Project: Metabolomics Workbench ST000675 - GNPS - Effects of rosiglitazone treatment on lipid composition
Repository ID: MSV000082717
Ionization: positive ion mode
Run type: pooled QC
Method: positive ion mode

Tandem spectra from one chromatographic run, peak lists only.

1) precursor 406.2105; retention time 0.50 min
389.187 Th / 100
346.020 Th / 64
105.071 Th / 15
121.068 Th / 14
106.073 Th / 9
212.117 Th / 8
122.067 Th / 7
258.042 Th / 6
269.119 Th / 5
214.053 Th / 5
284.016 Th / 4

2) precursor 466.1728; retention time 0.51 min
393.085 Th / 100
449.151 Th / 71
337.024 Th / 39
405.952 Th / 9

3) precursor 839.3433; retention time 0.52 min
453.168 Th / 100
425.136 Th / 30
839.340 Th / 19

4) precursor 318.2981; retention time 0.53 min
318.300 Th / 100
301.202 Th / 17
274.272 Th / 11
237.108 Th / 10
237.145 Th / 10
132.099 Th / 8
283.188 Th / 7
269.139 Th / 7
205.152 Th / 7
247.207 Th / 7
244.998 Th / 7
173.137 Th / 7
191.146 Th / 6
265.218 Th / 5
251.162 Th / 5
237.189 Th / 5
219.131 Th / 5
191.101 Th / 5

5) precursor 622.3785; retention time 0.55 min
622.370 Th / 100
219.173 Th / 77
337.103 Th / 75
387.173 Th / 12
453.170 Th / 10
337.209 Th / 9
454.166 Th / 8
135.082 Th / 6
208.164 Th / 3

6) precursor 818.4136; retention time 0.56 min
415.211 Th / 100
432.239 Th / 46
818.410 Th / 29
387.179 Th / 25
404.206 Th / 13
119.085 Th / 10
281.139 Th / 5

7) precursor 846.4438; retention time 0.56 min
415.211 Th / 100
432.239 Th / 43
846.444 Th / 20
119.086 Th / 12
281.139 Th / 6

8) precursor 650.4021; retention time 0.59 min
650.405 Th / 100
219.173 Th / 65
415.210 Th / 23
432.240 Th / 8
119.084 Th / 6
453.167 Th / 5
454.157 Th / 5
437.200 Th / 4
438.201 Th / 3

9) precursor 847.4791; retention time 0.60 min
415.212 Th / 100
416.216 Th / 97
433.243 Th / 43
432.238 Th / 43
119.086 Th / 17
281.138 Th / 7
120.089 Th / 5
135.081 Th / 4

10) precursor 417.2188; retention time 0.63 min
417.218 Th / 100
119.086 Th / 58
120.089 Th / 40
121.093 Th / 9
135.083 Th / 4
136.084 Th / 3
91.056 Th / 3
134.068 Th / 2

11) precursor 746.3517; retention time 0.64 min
415.212 Th / 100
432.238 Th / 48
119.085 Th / 12
281.137 Th / 5

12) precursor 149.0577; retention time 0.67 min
149.060 Th / 100
105.034 Th / 62
77.040 Th / 49
51.027 Th / 5
105.069 Th / 4
121.030 Th / 4
65.041 Th / 3
93.035 Th / 3
133.065 Th / 3

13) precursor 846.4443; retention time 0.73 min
415.212 Th / 100
432.239 Th / 33
846.443 Th / 16
119.086 Th / 10
281.139 Th / 6

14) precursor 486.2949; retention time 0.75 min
100.118 Th / 100
451.328 Th / 44
331.129 Th / 31
118.126 Th / 19

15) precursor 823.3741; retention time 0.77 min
437.194 Th / 100
823.380 Th / 47
409.172 Th / 21

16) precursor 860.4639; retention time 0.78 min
429.225 Th / 100
446.258 Th / 73
415.214 Th / 28
474.265 Th / 21
437.194 Th / 17
453.171 Th / 13
119.090 Th / 10
798.176 Th / 9
432.241 Th / 9
133.104 Th / 8
281.141 Th / 4
445.228 Th / 4
415.182 Th / 4

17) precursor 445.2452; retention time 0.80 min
445.247 Th / 100
59.063 Th / 18
385.140 Th / 4
119.087 Th / 4
400.198 Th / 3
400.231 Th / 2
341.025 Th / 2

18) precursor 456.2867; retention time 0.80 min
88.113 Th / 100
439.342 Th / 38
454.709 Th / 24
421.332 Th / 19
59.065 Th / 18
403.310 Th / 14
305.248 Th / 10
303.235 Th / 10
403.319 Th / 6

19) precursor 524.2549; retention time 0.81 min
451.165 Th / 100
395.101 Th / 17
524.252 Th / 14
331.129 Th / 14
433.154 Th / 10
507.228 Th / 8
387.193 Th / 8
377.091 Th / 7

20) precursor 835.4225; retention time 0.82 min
421.219 Th / 100
835.416 Th / 50
437.195 Th / 48

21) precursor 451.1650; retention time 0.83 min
451.163 Th / 100
331.130 Th / 23
395.103 Th / 21
433.161 Th / 11
377.087 Th / 11
387.192 Th / 10
175.019 Th / 10
433.143 Th / 8
339.035 Th / 7
165.031 Th / 4
275.072 Th / 3
394.127 Th / 3
387.213 Th / 2
147.021 Th / 2
181.018 Th / 2
434.187 Th / 2
83.052 Th / 1
313.115 Th / 1

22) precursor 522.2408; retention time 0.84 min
449.149 Th / 100
393.088 Th / 43
522.238 Th / 21
337.021 Th / 11
505.217 Th / 10
260.993 Th / 7
437.186 Th / 5

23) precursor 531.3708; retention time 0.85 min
475.150 Th / 100
531.368 Th / 47
489.114 Th / 40
474.148 Th / 35
117.102 Th / 31
425.144 Th / 29
489.140 Th / 29
471.133 Th / 24
437.200 Th / 18
471.167 Th / 13
471.124 Th / 11
119.084 Th / 11
351.135 Th / 10
116.107 Th / 10
257.187 Th / 8
453.155 Th / 8
132.134 Th / 4

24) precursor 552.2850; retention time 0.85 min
451.164 Th / 100
552.283 Th / 87
395.103 Th / 23
331.128 Th / 17
433.153 Th / 14
387.192 Th / 13
496.225 Th / 13
377.087 Th / 5
175.012 Th / 4

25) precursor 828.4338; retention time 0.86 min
414.232 Th / 100
397.200 Th / 79
415.214 Th / 76
460.275 Th / 50
828.435 Th / 48
432.237 Th / 44
263.127 Th / 23
119.087 Th / 20
437.196 Th / 10
460.253 Th / 8

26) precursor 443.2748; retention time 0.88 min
398.209 Th / 100
119.086 Th / 52
59.065 Th / 28
263.128 Th / 13

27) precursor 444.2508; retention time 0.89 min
444.255 Th / 100
343.128 Th / 29
399.193 Th / 28
119.082 Th / 16
427.214 Th / 11
427.134 Th / 6
399.220 Th / 5
427.198 Th / 3

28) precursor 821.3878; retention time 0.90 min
407.185 Th / 100
437.192 Th / 91
821.389 Th / 35
453.167 Th / 30
479.231 Th / 13

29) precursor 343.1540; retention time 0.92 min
163.075 Th / 100
105.035 Th / 31

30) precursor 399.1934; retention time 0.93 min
343.132 Th / 100
399.195 Th / 87
338.969 Th / 34
227.045 Th / 20
256.964 Th / 17
287.067 Th / 14
299.165 Th / 8
175.013 Th / 7
199.074 Th / 6
83.050 Th / 6
336.901 Th / 6
180.972 Th / 6
120.094 Th / 4
129.070 Th / 4

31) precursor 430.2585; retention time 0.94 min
430.260 Th / 100
133.066 Th / 70
251.129 Th / 50
88.114 Th / 36
413.196 Th / 17
279.123 Th / 14
385.203 Th / 12
115.078 Th / 8
119.090 Th / 7
413.231 Th / 6
105.072 Th / 6

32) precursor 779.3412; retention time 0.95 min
437.193 Th / 100
365.136 Th / 66
779.333 Th / 21

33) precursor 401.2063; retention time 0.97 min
88.112 Th / 100
401.208 Th / 100
296.957 Th / 64
59.063 Th / 53
234.116 Th / 38
89.115 Th / 25
340.968 Th / 23
341.101 Th / 23
59.072 Th / 14
214.957 Th / 7
119.089 Th / 4

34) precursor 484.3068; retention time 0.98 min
467.370 Th / 100
484.309 Th / 83
431.355 Th / 79
449.362 Th / 66
403.355 Th / 43
413.340 Th / 34
88.114 Th / 27
395.325 Th / 14
431.317 Th / 14
431.338 Th / 13
291.227 Th / 11
333.282 Th / 11
100.113 Th / 7
119.087 Th / 7
327.193 Th / 6
403.316 Th / 6
133.056 Th / 5
423.108 Th / 5

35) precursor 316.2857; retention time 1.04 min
281.248 Th / 100
299.262 Th / 55
253.251 Th / 16
245.229 Th / 15
263.233 Th / 14
203.184 Th / 7
189.162 Th / 6
249.190 Th / 6
155.150 Th / 6
299.230 Th / 5
151.030 Th / 5
107.087 Th / 5
256.968 Th / 5

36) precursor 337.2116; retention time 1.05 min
337.216 Th / 100
133.065 Th / 14
59.066 Th / 13
216.947 Th / 4

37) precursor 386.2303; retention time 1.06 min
313.120 Th / 100
215.145 Th / 40
369.185 Th / 35
159.079 Th / 23
74.099 Th / 19
219.141 Th / 6
187.109 Th / 6
369.208 Th / 5
257.054 Th / 5
57.074 Th / 5
131.089 Th / 5
129.079 Th / 4

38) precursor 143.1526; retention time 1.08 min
143.156 Th / 100
101.108 Th / 24
102.091 Th / 18
59.064 Th / 15
84.085 Th / 15
60.050 Th / 5
59.077 Th / 2

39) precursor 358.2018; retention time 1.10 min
341.094 Th / 100
358.206 Th / 62
256.967 Th / 29
313.139 Th / 18
313.153 Th / 12
152.063 Th / 11
91.055 Th / 6

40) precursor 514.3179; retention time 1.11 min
514.311 Th / 100
415.214 Th / 23
100.115 Th / 19
135.083 Th / 5
119.085 Th / 4
83.087 Th / 3
119.100 Th / 1

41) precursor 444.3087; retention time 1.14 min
399.251 Th / 100
299.161 Th / 30
199.074 Th / 19
444.311 Th / 17
427.302 Th / 9
340.018 Th / 5

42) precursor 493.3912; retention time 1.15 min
493.385 Th / 100
184.070 Th / 71
475.354 Th / 55
364.185 Th / 48
420.247 Th / 46
398.204 Th / 45
377.084 Th / 44
335.125 Th / 41
252.054 Th / 36
215.088 Th / 33
433.154 Th / 31
420.230 Th / 31
476.293 Th / 16
307.106 Th / 13
59.065 Th / 6

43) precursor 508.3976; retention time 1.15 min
473.370 Th / 100
491.374 Th / 70
437.341 Th / 49
184.072 Th / 32
279.239 Th / 30
223.169 Th / 29
463.223 Th / 25
403.343 Th / 20
455.349 Th / 19
357.275 Th / 13
473.347 Th / 13
135.076 Th / 13
159.084 Th / 12
341.243 Th / 12
145.098 Th / 11
249.181 Th / 11
373.274 Th / 11
325.245 Th / 10

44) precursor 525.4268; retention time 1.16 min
525.427 Th / 100
452.152 Th / 42
507.379 Th / 21
396.104 Th / 20
452.176 Th / 18
395.115 Th / 14
331.119 Th / 13
59.061 Th / 10
111.086 Th / 7
451.160 Th / 5

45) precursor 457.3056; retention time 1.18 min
457.305 Th / 100
59.064 Th / 27
439.337 Th / 7
399.238 Th / 2

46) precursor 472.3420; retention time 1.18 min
455.254 Th / 100
472.338 Th / 76
119.088 Th / 36
455.366 Th / 36
419.361 Th / 34
399.252 Th / 25
74.096 Th / 17
401.353 Th / 13
387.254 Th / 12
187.102 Th / 11

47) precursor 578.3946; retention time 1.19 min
520.339 Th / 100
184.073 Th / 15
578.395 Th / 12
502.329 Th / 5

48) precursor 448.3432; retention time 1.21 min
448.346 Th / 100
431.182 Th / 28
266.997 Th / 4
85.028 Th / 4
223.045 Th / 3
431.158 Th / 2
413.123 Th / 1

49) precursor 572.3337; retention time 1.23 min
572.337 Th / 100
184.074 Th / 43

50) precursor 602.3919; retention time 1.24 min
544.339 Th / 100
184.073 Th / 12
602.389 Th / 10

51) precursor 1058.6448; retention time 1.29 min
1058.647 Th / 100
566.323 Th / 29
542.321 Th / 17
520.341 Th / 15
542.352 Th / 6
483.235 Th / 5
590.319 Th / 5
520.362 Th / 4
1039.665 Th / 4
567.322 Th / 4
543.335 Th / 3
546.359 Th / 3
518.314 Th / 3
616.192 Th / 2
568.334 Th / 2
558.305 Th / 2
545.352 Th / 2
592.346 Th / 1

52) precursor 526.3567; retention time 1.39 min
467.273 Th / 100
385.275 Th / 82
508.287 Th / 66
467.294 Th / 20
104.108 Th / 13
311.238 Th / 12
337.270 Th / 11
161.015 Th / 8
425.152 Th / 7
354.270 Th / 6
354.287 Th / 6
86.100 Th / 5
423.261 Th / 4
508.246 Th / 4
481.396 Th / 4

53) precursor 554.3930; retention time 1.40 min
496.341 Th / 100
184.073 Th / 42
554.393 Th / 12

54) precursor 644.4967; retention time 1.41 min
644.497 Th / 100
459.280 Th / 23
584.299 Th / 8
133.085 Th / 5
627.471 Th / 4
177.105 Th / 3
437.198 Th / 3
177.115 Th / 3
540.296 Th / 2
309.185 Th / 2
345.206 Th / 1
584.323 Th / 1
582.278 Th / 1
221.139 Th / 1
184.078 Th / 1
89.059 Th / 1
481.192 Th / 1
479.198 Th / 1

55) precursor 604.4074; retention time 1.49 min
546.356 Th / 100
184.074 Th / 14
528.348 Th / 4

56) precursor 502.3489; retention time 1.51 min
502.352 Th / 100
443.277 Th / 34
485.358 Th / 12
104.106 Th / 7
399.258 Th / 5
291.228 Th / 5
313.289 Th / 3
361.278 Th / 2
313.251 Th / 2
135.079 Th / 2
189.157 Th / 2

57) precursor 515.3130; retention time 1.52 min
515.311 Th / 100
478.333 Th / 22
485.778 Th / 15
104.108 Th / 11
431.175 Th / 6
313.274 Th / 5
192.958 Th / 3
431.189 Th / 3
513.673 Th / 2
162.945 Th / 2

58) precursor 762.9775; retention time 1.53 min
762.984 Th / 100
515.313 Th / 6
104.107 Th / 5
478.328 Th / 4
496.340 Th / 2
510.366 Th / 1
162.945 Th / 1

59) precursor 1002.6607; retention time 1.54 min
1002.664 Th / 100
991.668 Th / 42
496.342 Th / 13
518.321 Th / 10
534.304 Th / 8
459.251 Th / 4
991.753 Th / 3

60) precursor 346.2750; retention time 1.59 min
346.275 Th / 100
329.007 Th / 85
252.994 Th / 51
98.985 Th / 51
174.992 Th / 32
329.208 Th / 25
284.017 Th / 14
176.988 Th / 12
302.038 Th / 11
329.086 Th / 10
258.037 Th / 9
269.179 Th / 7
214.047 Th / 6
329.262 Th / 6
311.265 Th / 6
285.997 Th / 6
250.997 Th / 6
302.018 Th / 5

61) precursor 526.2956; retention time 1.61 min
459.251 Th / 100
186.078 Th / 64
104.112 Th / 57
185.081 Th / 51
313.280 Th / 33
483.257 Th / 21
467.273 Th / 20

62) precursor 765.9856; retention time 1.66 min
518.325 Th / 100
459.247 Th / 22
765.987 Th / 19
519.330 Th / 5

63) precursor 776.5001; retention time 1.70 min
617.185 Th / 100
544.345 Th / 99
522.352 Th / 83
617.151 Th / 50
545.341 Th / 47
518.324 Th / 46
616.159 Th / 40
184.082 Th / 11
546.341 Th / 9

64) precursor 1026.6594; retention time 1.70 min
544.340 Th / 100
545.343 Th / 39
523.357 Th / 31
532.323 Th / 31
560.290 Th / 27
532.352 Th / 21
522.371 Th / 20
485.269 Th / 19
104.108 Th / 17
492.351 Th / 16
546.354 Th / 12
459.257 Th / 11
518.329 Th / 9
863.375 Th / 7
518.345 Th / 6
498.344 Th / 6
1026.661 Th / 4

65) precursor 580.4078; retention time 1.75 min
522.357 Th / 100
184.074 Th / 12
580.410 Th / 12
504.346 Th / 7

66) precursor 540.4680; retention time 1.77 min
482.361 Th / 100
480.353 Th / 44
505.426 Th / 37
184.074 Th / 31
499.202 Th / 28
487.416 Th / 14
437.210 Th / 14
522.354 Th / 13
104.109 Th / 11
523.434 Th / 11
469.404 Th / 9
480.169 Th / 8
495.400 Th / 7
457.160 Th / 6
504.417 Th / 6
523.402 Th / 6
522.425 Th / 6
441.378 Th / 5

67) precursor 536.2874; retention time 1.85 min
435.171 Th / 100
229.004 Th / 32
183.045 Th / 25
536.289 Th / 24
491.237 Th / 15
281.051 Th / 12
165.033 Th / 9
477.273 Th / 9
519.406 Th / 7
184.070 Th / 5

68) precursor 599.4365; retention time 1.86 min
319.195 Th / 100
599.439 Th / 50

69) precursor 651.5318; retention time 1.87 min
651.533 Th / 100
595.263 Th / 24
184.074 Th / 9
325.211 Th / 5
59.064 Th / 5
185.082 Th / 3
163.114 Th / 3
349.207 Th / 3
521.336 Th / 2
219.173 Th / 2
59.074 Th / 2
104.121 Th / 2
539.196 Th / 1
533.342 Th / 1

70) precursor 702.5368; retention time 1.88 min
702.540 Th / 100
503.309 Th / 11
184.076 Th / 4
133.085 Th / 4
532.349 Th / 4
642.308 Th / 3
503.288 Th / 3
685.521 Th / 3
177.117 Th / 2
544.334 Th / 1
539.203 Th / 1
642.334 Th / 1
519.366 Th / 1
89.063 Th / 1
415.250 Th / 1
685.492 Th / 1
639.461 Th / 1
221.132 Th / 1

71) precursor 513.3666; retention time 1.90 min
457.152 Th / 100
513.365 Th / 15

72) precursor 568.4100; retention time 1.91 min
510.356 Th / 100
184.073 Th / 14
568.409 Th / 11
492.347 Th / 7

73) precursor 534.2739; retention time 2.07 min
433.155 Th / 100
534.276 Th / 47
377.090 Th / 15
321.027 Th / 5
478.215 Th / 5
335.180 Th / 4
489.211 Th / 4

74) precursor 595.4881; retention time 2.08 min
577.481 Th / 100
559.471 Th / 51
595.490 Th / 40
535.302 Th / 32
560.470 Th / 15
184.073 Th / 13
578.475 Th / 12
535.362 Th / 10
139.114 Th / 8
375.367 Th / 7
435.342 Th / 7
537.361 Th / 7
493.391 Th / 6
279.240 Th / 6
405.361 Th / 6
405.370 Th / 6
541.469 Th / 5
535.181 Th / 5
